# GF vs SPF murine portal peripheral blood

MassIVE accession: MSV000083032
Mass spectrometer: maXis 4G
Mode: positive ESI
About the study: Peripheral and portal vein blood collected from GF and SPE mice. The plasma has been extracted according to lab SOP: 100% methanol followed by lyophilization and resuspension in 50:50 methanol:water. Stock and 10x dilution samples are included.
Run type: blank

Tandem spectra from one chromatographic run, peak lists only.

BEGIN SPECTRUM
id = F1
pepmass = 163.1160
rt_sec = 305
Product m/z	RelativeIntensity [%]
101.9495	42
102.9702	22
105.0344	23
106.0736	25
126.0392	28
127.0911	21
128.0519	75
134.9825	29
137.0566	73
139.9151	27
140.0480	23
143.8916	24
143.9985	26
149.0665	100
151.0667	80
153.0693	27
155.1180	25
163.1157	61
END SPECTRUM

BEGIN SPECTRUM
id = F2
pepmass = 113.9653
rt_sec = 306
Product m/z	RelativeIntensity [%]
77.0055	15
81.9960	11
82.9947	35
90.0019	11
90.9490	27
91.0036	76
92.0006	25
100.0015	21
100.0308	12
100.9458	18
101.0040	9
105.9398	16
113.9648	100
END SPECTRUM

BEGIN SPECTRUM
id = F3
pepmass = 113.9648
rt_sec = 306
Product m/z	RelativeIntensity [%]
80.9327	7
81.9973	21
85.0292	10
88.9398	12
90.9482	25
91.0027	100
92.0016	48
95.0901	6
100.0073	20
100.9399	3
101.0062	17
102.0129	11
108.9630	9
113.9637	64
END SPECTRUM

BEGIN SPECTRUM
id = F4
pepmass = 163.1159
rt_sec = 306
Product m/z	RelativeIntensity [%]
98.9015	30
98.9617	33
99.0219	24
101.0067	30
109.0264	32
110.0402	37
116.9673	47
122.0490	25
128.0491	38
137.0564	100
141.0084	37
141.0252	25
143.9194	26
144.0424	27
149.0686	26
151.0487	26
151.0668	29
163.1166	62
END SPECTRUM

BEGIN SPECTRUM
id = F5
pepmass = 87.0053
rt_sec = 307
Product m/z	RelativeIntensity [%]
75.0104	42
84.0156	100
END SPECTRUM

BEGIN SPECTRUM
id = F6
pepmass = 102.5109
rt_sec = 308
Product m/z	RelativeIntensity [%]
79.0196	67
88.0245	100
91.0032	4
97.0296	63
END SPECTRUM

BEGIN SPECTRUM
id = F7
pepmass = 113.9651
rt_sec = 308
Product m/z	RelativeIntensity [%]
79.0030	23
81.9971	34
90.9502	29
90.9793	14
91.0023	100
91.9991	88
100.0078	44
103.0129	14
108.9597	25
109.0148	22
113.9659	70
END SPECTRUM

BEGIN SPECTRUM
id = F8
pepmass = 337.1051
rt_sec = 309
Product m/z	RelativeIntensity [%]
142.9800	14
144.9879	17
155.0045	11
175.0007	11
182.9939	13
193.0007	23
217.0744	11
234.9950	11
237.1084	18
244.2052	11
262.9514	10
268.2598	11
277.1390	17
290.9026	15
296.9564	14
299.9759	12
334.9032	11
337.1076	100
END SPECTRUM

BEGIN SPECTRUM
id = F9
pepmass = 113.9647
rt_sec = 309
Product m/z	RelativeIntensity [%]
85.9296	8
90.9495	40
91.0016	47
91.9999	10
100.0080	31
101.0060	18
104.0097	8
112.0164	10
113.9650	100
END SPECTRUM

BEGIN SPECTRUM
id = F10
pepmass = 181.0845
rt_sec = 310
Product m/z	RelativeIntensity [%]
97.9704	60
98.9929	15
113.9639	21
117.9633	16
120.9144	15
123.0813	100
131.9736	21
139.9251	17
140.9643	16
141.9226	28
141.9592	63
155.9767	16
157.9686	16
159.9704	95
164.9850	43
170.9638	16
176.0422	21
181.0838	77
END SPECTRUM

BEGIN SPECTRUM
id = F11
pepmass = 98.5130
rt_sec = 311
Product m/z	RelativeIntensity [%]
82.9983	28
86.0075	14
87.0047	100
87.1175	9
88.0067	30
96.0104	72
97.0084	12
END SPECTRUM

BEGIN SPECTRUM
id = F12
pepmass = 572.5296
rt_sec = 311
Product m/z	RelativeIntensity [%]
81.0724	13
131.0038	11
149.0121	24
176.9725	10
242.1499	12
290.8718	11
314.9480	11
323.0795	12
333.8852	14
337.4078	11
350.9181	10
398.9881	11
437.7075	11
451.3940	12
483.5371	14
526.5034	100
527.0095	11
543.5065	22
END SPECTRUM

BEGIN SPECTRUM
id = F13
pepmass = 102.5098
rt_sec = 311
Product m/z	RelativeIntensity [%]
79.0196	70
79.0828	3
85.0284	4
88.0249	100
93.9576	4
97.0297	75
100.0348	3
100.9981	4
END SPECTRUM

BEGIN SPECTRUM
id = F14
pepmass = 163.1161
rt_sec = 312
Product m/z	RelativeIntensity [%]
80.9477	34
84.9618	18
101.0367	45
106.9571	25
112.0237	41
112.0375	38
116.9475	20
116.9655	21
117.9689	24
119.0440	29
122.0500	26
126.0261	44
132.0446	33
134.9821	26
137.0566	47
149.0657	100
160.0672	29
163.1157	45
END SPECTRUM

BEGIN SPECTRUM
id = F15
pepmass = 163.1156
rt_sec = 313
Product m/z	RelativeIntensity [%]
85.0291	54
96.0108	60
101.0972	63
116.9707	63
118.0315	86
118.0891	65
122.0004	68
123.0632	58
128.0541	81
129.0547	77
131.0390	61
134.9807	72
139.9834	84
140.0589	81
141.0311	65
144.0602	65
149.0642	65
163.1131	100
END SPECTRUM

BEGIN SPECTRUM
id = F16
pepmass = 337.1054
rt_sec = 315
Product m/z	RelativeIntensity [%]
117.9586	13
123.0679	13
132.0099	15
172.9881	17
185.0009	14
185.9895	22
186.9066	21
194.0004	18
207.0543	14
221.1137	14
229.9610	17
230.0542	13
255.0888	13
262.9788	19
291.1594	13
315.0433	13
330.7786	16
337.1097	100
END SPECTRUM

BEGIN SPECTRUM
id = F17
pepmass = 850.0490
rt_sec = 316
Product m/z	RelativeIntensity [%]
151.9715	4
217.9684	4
225.9311	7
227.9264	4
236.9583	4
276.9720	4
319.9374	4
396.4352	4
424.8760	4
510.0407	5
545.2650	5
583.9728	6
644.7609	5
675.9854	10
738.8499	4
808.0004	100
808.9919	22
850.0514	22
END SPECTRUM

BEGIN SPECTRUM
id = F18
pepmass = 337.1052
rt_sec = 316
Product m/z	RelativeIntensity [%]
114.9540	12
121.0258	13
136.0634	11
146.8602	13
169.9491	11
177.0080	10
217.0682	11
257.2831	11
260.8668	10
273.7127	19
274.9993	19
277.1472	11
282.9209	12
284.0937	14
290.8811	11
311.0859	13
335.0372	11
337.1035	100
END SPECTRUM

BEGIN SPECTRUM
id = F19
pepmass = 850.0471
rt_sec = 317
Product m/z	RelativeIntensity [%]
175.9927	7
183.9577	7
197.0553	9
283.9548	7
299.9282	9
388.9839	7
402.0099	8
407.8695	8
451.9439	8
471.9789	8
523.9434	8
545.2856	10
555.8864	8
557.2595	7
657.5284	9
808.0098	100
809.0076	21
850.0450	14
END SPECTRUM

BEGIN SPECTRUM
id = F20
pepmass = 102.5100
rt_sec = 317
Product m/z	RelativeIntensity [%]
79.0196	56
88.0251	100
91.9991	3
97.0295	61
END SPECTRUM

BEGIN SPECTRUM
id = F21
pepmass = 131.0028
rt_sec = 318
Product m/z	RelativeIntensity [%]
75.0154	5
88.0149	36
88.9088	10
88.9548	14
89.9393	19
90.9039	15
93.0207	36
98.9732	13
103.9544	14
116.9740	40
121.0278	11
121.9660	100
122.0186	12
125.0054	8
126.9985	12
128.0443	6
131.0041	54
END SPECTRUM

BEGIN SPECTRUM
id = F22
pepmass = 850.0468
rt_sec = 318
Product m/z	RelativeIntensity [%]
115.0447	6
141.0555	6
166.9547	5
247.9342	6
276.0494	6
294.0538	6
359.9492	5
429.9598	5
442.7840	5
601.3488	6
655.9755	8
675.9865	11
715.4886	6
721.8347	7
742.7339	6
808.0004	100
809.0009	26
850.0385	16
END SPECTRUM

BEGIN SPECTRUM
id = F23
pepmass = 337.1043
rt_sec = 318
Product m/z	RelativeIntensity [%]
117.9919	73
123.0124	58
131.0007	60
149.0069	60
153.0690	60
169.0178	76
174.9907	78
186.9567	67
193.0028	62
212.9939	76
240.0540	84
243.0485	84
249.0662	60
272.1140	100
277.8250	75
278.3207	89
316.9880	80
335.1379	69
END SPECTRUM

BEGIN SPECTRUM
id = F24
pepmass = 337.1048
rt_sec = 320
Product m/z	RelativeIntensity [%]
130.9987	16
139.0017	21
153.0188	19
156.9984	16
171.0996	16
177.0076	25
205.9144	13
236.9913	15
258.8620	14
264.9917	14
267.0626	17
271.8558	19
278.2128	13
298.9890	16
309.9204	15
319.1281	14
330.9348	14
337.1053	100
END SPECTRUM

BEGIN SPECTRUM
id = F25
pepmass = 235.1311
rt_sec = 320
Product m/z	RelativeIntensity [%]
92.9491	8
95.0143	14
97.0661	7
107.9420	11
122.0237	9
123.0428	19
149.0188	12
152.0374	9
170.9462	7
170.9757	6
177.0103	12
177.0692	11
181.9599	9
188.0803	6
222.0777	9
225.0690	6
228.9606	7
235.1311	100
END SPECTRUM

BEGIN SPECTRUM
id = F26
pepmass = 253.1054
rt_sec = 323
Product m/z	RelativeIntensity [%]
80.0219	7
109.0664	6
116.0075	6
121.0279	11
123.0425	100
124.0464	23
137.0606	52
155.9753	6
159.0192	6
168.9739	6
178.0958	6
179.0698	31
194.0737	6
196.0753	6
201.0182	6
219.9921	6
235.1222	6
253.1049	60
END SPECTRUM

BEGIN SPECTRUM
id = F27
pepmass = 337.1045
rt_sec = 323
Product m/z	RelativeIntensity [%]
160.9374	10
167.0033	10
177.0087	13
185.0491	7
195.0147	7
204.0206	7
208.0087	7
258.9719	11
260.0271	8
269.0715	8
290.9731	8
292.8973	8
302.0582	8
315.1199	7
319.1110	7
333.0824	9
335.1827	14
337.1043	100
END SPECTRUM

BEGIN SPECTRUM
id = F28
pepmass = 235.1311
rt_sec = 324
Product m/z	RelativeIntensity [%]
84.9593	7
107.0843	8
116.0043	6
137.0034	6
141.9568	9
149.0157	13
150.9111	8
165.0134	8
166.9667	8
174.0348	8
177.0023	8
189.0506	8
190.9987	9
193.9896	9
198.9856	10
207.0618	8
219.0755	7
235.1313	100
END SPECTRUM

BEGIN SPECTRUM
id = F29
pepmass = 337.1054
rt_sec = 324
Product m/z	RelativeIntensity [%]
123.0832	22
124.9906	9
177.9536	12
193.0095	14
195.0195	13
200.9748	10
247.0446	10
264.9469	10
277.1418	12
281.9745	12
282.3288	10
290.8870	12
315.1005	12
318.1238	13
331.2201	11
335.1817	23
335.2213	14
337.1032	100
END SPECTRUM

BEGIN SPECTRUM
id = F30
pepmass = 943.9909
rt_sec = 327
Product m/z	RelativeIntensity [%]
271.0336	14
374.8974	13
378.4232	13
404.9726	15
492.0328	15
587.7911	15
595.0330	12
680.3913	12
698.4984	14
709.1783	14
729.7484	13
742.4169	12
746.6374	14
786.7840	13
812.8971	12
849.9246	15
922.0186	12
943.9913	100
END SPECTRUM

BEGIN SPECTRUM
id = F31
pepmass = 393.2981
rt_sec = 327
Product m/z	RelativeIntensity [%]
148.9753	8
164.9973	9
189.0680	9
200.9792	8
221.9099	10
227.0154	9
231.0581	8
233.0163	9
249.0051	9
293.0352	9
307.9857	16
316.1235	10
327.1598	8
335.1319	9
349.0004	8
351.0070	8
358.1399	9
393.2954	100
END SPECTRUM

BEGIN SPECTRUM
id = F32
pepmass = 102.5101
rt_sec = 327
Product m/z	RelativeIntensity [%]
79.0196	49
88.0243	100
88.1059	3
89.0266	4
90.0230	3
92.0009	2
97.0299	44
98.0284	2
END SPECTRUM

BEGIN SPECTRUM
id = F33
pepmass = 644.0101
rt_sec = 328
Product m/z	RelativeIntensity [%]
315.8152	21
333.0227	19
376.9831	25
378.4413	18
383.4555	24
402.0188	22
441.3213	18
463.0024	20
470.9938	20
504.3442	19
519.8973	20
540.1382	19
544.8973	27
564.5289	18
569.9279	23
577.3676	18
621.1542	20
644.0083	100
END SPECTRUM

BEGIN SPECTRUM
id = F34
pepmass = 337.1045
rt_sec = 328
Product m/z	RelativeIntensity [%]
109.0624	7
123.0390	8
130.9994	7
172.9566	10
174.9914	8
176.9815	7
176.9988	7
190.0479	8
194.8922	7
261.1540	10
265.0768	11
277.0206	8
277.1425	14
280.9668	7
299.0791	9
321.9174	8
335.2266	19
337.1058	100
END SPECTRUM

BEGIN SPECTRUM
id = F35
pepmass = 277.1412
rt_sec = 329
Product m/z	RelativeIntensity [%]
131.0004	4
132.0052	5
149.0122	5
173.0940	4
207.0587	4
211.8669	4
213.1890	4
213.9274	5
216.0641	4
219.0975	9
223.0021	4
231.9265	5
237.0379	5
242.9914	6
249.9456	4
260.0295	5
264.9202	5
277.1431	100
END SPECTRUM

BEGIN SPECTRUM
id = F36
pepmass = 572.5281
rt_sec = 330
Product m/z	RelativeIntensity [%]
131.0061	16
149.0096	21
154.9916	20
227.9205	21
238.0783	25
241.8406	18
242.0180	21
246.8237	22
300.1377	21
389.4805	18
400.0158	16
415.8879	16
481.0116	21
509.9890	27
511.4769	19
513.8182	17
526.5057	100
569.7991	25
END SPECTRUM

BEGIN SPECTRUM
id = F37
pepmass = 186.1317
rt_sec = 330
Product m/z	RelativeIntensity [%]
75.0277	9
84.0877	4
89.0400	4
95.0170	4
107.0525	4
127.0955	27
128.0989	4
141.9599	4
145.1051	34
163.1159	100
163.9415	7
164.1177	11
164.9823	7
165.1108	3
181.1259	23
181.9519	4
182.1278	5
186.1312	24
END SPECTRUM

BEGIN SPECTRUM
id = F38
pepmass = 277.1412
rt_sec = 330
Product m/z	RelativeIntensity [%]
99.9869	6
117.9973	6
141.0257	6
143.0339	6
148.8581	7
165.0073	9
175.0024	7
184.9824	6
197.0013	7
201.1333	8
203.1779	8
205.9389	7
216.1841	9
221.0338	7
232.2078	7
232.8768	7
253.9263	7
277.1403	100
END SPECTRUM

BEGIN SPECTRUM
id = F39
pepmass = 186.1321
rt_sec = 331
Product m/z	RelativeIntensity [%]
75.0269	5
84.9635	3
89.0422	6
99.0634	5
105.9359	3
107.0516	3
127.0952	19
143.9206	3
143.9641	3
145.1041	34
161.9725	3
163.1163	100
164.1167	6
164.9773	3
181.1264	24
181.9550	3
182.1293	3
186.1324	23
END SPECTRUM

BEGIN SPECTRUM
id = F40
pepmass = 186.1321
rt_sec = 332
Product m/z	RelativeIntensity [%]
75.0279	9
89.0422	8
104.8826	3
124.9121	3
127.0963	19
128.0978	4
128.9520	4
141.9610	3
143.9197	5
144.9899	3
145.0577	4
145.1055	23
145.9299	3
163.1153	100
163.9412	4
164.1178	7
181.1268	28
186.1310	22
END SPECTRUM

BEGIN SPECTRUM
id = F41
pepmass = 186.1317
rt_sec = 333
Product m/z	RelativeIntensity [%]
75.0271	5
79.0239	4
97.9908	3
99.0661	3
107.0545	5
127.0942	28
128.0960	5
128.9525	4
145.1060	29
145.9285	3
146.9650	3
163.1158	100
163.9415	3
164.1180	10
181.1256	21
181.9496	8
182.1252	4
186.1316	23
END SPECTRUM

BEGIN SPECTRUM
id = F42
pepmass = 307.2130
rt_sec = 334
Product m/z	RelativeIntensity [%]
83.0217	18
115.9772	14
144.9905	18
147.0570	15
153.0031	14
155.0013	17
156.0651	21
158.0546	13
171.0159	32
173.0079	15
185.0136	19
213.0209	15
239.1137	29
243.0137	18
253.1373	15
265.0401	17
285.1111	14
307.2162	100
END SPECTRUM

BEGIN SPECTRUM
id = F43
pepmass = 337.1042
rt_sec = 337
Product m/z	RelativeIntensity [%]
114.9526	6
131.0002	8
137.0567	10
149.0145	12
176.9681	6
177.0041	9
202.8548	9
203.1049	6
209.0724	8
231.0358	6
246.9839	10
266.8608	9
276.8813	6
278.9861	6
282.9687	6
284.8980	8
331.0098	7
337.1039	100
END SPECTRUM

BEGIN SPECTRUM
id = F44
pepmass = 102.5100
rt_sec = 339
Product m/z	RelativeIntensity [%]
79.0189	90
82.9938	5
88.0240	100
90.0209	5
96.8659	4
96.8929	2
97.0289	75
98.0293	5
99.0280	6
END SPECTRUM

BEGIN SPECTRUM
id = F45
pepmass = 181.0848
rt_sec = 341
Product m/z	RelativeIntensity [%]
97.9696	58
108.9589	14
111.9734	15
113.9643	44
116.0102	14
123.0457	40
123.0840	59
139.9268	66
139.9658	29
141.9240	17
141.9605	75
149.0094	22
157.9729	29
158.0558	34
159.9712	43
167.0567	16
167.1046	15
181.0848	100
END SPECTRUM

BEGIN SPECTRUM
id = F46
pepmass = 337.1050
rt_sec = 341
Product m/z	RelativeIntensity [%]
133.0526	14
145.0179	11
151.0046	17
158.0262	14
174.9890	15
180.9810	11
192.0031	12
226.9166	11
232.0887	12
239.0304	12
245.0021	14
250.9076	13
277.1409	20
278.0529	11
303.0438	11
310.1112	12
311.0263	12
337.1082	100
END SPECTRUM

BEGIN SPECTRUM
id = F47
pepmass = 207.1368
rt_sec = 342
Product m/z	RelativeIntensity [%]
84.0840	4
84.9590	4
116.9746	2
125.9883	8
131.0029	12
137.9673	3
139.0723	3
143.9989	5
149.0571	3
160.0542	3
164.9703	2
166.9876	5
167.0204	3
172.1063	2
179.1231	3
184.9890	4
190.9479	3
207.1368	100
END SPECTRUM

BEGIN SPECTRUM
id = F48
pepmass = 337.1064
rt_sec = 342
Product m/z	RelativeIntensity [%]
113.0619	11
126.0109	8
131.0064	8
138.0291	9
144.9109	8
146.8627	8
151.0104	11
157.0151	11
170.9101	10
174.1848	8
177.0093	9
179.1098	11
247.0458	8
257.8549	10
286.9403	8
298.9080	8
322.0802	8
337.1045	100
END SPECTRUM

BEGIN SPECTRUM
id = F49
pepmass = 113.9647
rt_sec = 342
Product m/z	RelativeIntensity [%]
80.0058	14
84.9592	5
90.9493	35
91.0027	29
92.0003	41
93.0016	20
100.0066	36
101.0081	13
103.9493	12
104.0108	16
113.9641	100
END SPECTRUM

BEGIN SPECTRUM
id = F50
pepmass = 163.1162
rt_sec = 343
Product m/z	RelativeIntensity [%]
86.0050	23
104.0130	26
107.0220	23
107.0703	30
110.0405	25
114.9673	23
116.0334	23
116.9672	36
119.0452	24
122.0250	30
122.0528	25
135.0308	23
137.0568	79
140.0617	43
140.9872	23
145.0596	22
149.0637	100
163.1155	76
END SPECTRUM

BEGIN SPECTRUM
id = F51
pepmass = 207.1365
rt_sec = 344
Product m/z	RelativeIntensity [%]
115.0574	5
125.0397	7
125.9858	17
131.0004	15
132.8822	5
136.0896	8
143.9985	14
145.0425	5
149.0123	10
157.0610	6
178.0205	9
179.0236	6
182.0216	8
184.9884	18
188.0624	8
196.9895	12
202.9996	14
207.1351	100
END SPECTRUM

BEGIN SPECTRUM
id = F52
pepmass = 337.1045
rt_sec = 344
Product m/z	RelativeIntensity [%]
83.0216	7
121.0671	6
143.1076	5
149.0158	13
165.9884	7
181.0506	9
195.0168	10
209.0562	7
233.1185	7
235.1109	6
252.9386	6
263.1660	6
270.9372	7
282.9229	7
317.0321	7
319.0464	6
335.1813	12
337.1045	100
END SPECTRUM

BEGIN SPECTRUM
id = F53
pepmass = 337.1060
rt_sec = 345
Product m/z	RelativeIntensity [%]
151.0410	14
157.0188	8
165.0905	9
175.0288	8
177.0103	15
195.8861	10
195.9916	10
209.0449	11
227.0602	12
279.1632	10
299.9507	9
310.9416	9
314.2127	11
315.2105	9
324.9175	12
331.1383	10
335.1879	10
337.1034	100
END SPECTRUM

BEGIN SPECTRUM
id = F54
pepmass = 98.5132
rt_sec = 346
Product m/z	RelativeIntensity [%]
82.9979	14
87.0047	91
95.9214	5
96.0098	100
END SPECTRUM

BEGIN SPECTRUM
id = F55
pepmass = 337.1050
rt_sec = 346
Product m/z	RelativeIntensity [%]
131.0005	16
137.0611	12
142.0177	12
149.0140	13
162.9902	13
183.0217	19
193.0869	11
195.0187	11
204.9570	16
213.9947	11
250.9346	12
255.0897	27
260.9385	12
276.9952	12
292.9737	16
297.8915	13
326.1168	14
337.1024	100
END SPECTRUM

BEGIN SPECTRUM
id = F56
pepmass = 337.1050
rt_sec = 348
Product m/z	RelativeIntensity [%]
115.9641	14
116.9464	11
132.0055	11
140.9543	11
143.0058	10
146.0320	12
155.0916	12
178.8900	10
181.9423	10
216.0155	10
277.1455	10
280.1677	16
281.0318	10
281.9134	10
293.1163	11
306.9360	10
335.1794	11
337.1032	100
END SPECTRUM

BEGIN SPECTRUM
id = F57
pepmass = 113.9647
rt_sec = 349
Product m/z	RelativeIntensity [%]
81.0536	5
81.9950	52
90.9477	24
90.9761	15
91.0012	71
91.9994	41
92.0703	15
92.9998	11
93.0229	19
97.0645	14
101.0043	22
103.0071	34
113.9672	100
END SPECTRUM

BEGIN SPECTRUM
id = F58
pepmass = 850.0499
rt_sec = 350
Product m/z	RelativeIntensity [%]
112.9257	7
201.0983	7
237.9956	7
245.9368	11
320.9182	7
354.8162	8
411.9496	7
431.9487	8
569.9377	7
584.0044	8
675.9698	8
681.2046	8
682.9551	7
695.9968	9
725.6749	8
808.0028	100
809.0088	25
850.0512	14
END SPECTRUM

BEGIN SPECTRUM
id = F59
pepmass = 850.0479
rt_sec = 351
Product m/z	RelativeIntensity [%]
154.9886	7
213.0582	8
263.9534	7
269.9244	6
354.9708	6
428.9328	7
451.9457	6
523.9418	14
563.9507	7
577.1167	7
587.6863	7
670.3514	6
673.8461	9
675.9839	7
676.2321	6
808.0014	100
809.0083	12
850.0439	29
END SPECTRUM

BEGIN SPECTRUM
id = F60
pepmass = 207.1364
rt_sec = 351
Product m/z	RelativeIntensity [%]
84.9640	14
102.9751	17
117.0695	20
123.0821	20
124.9862	14
125.9917	17
131.0035	23
143.9944	36
149.0176	32
152.0001	17
164.9214	20
166.9466	8
167.9666	14
168.0478	16
184.9853	12
191.0039	17
202.9960	11
207.1380	100
END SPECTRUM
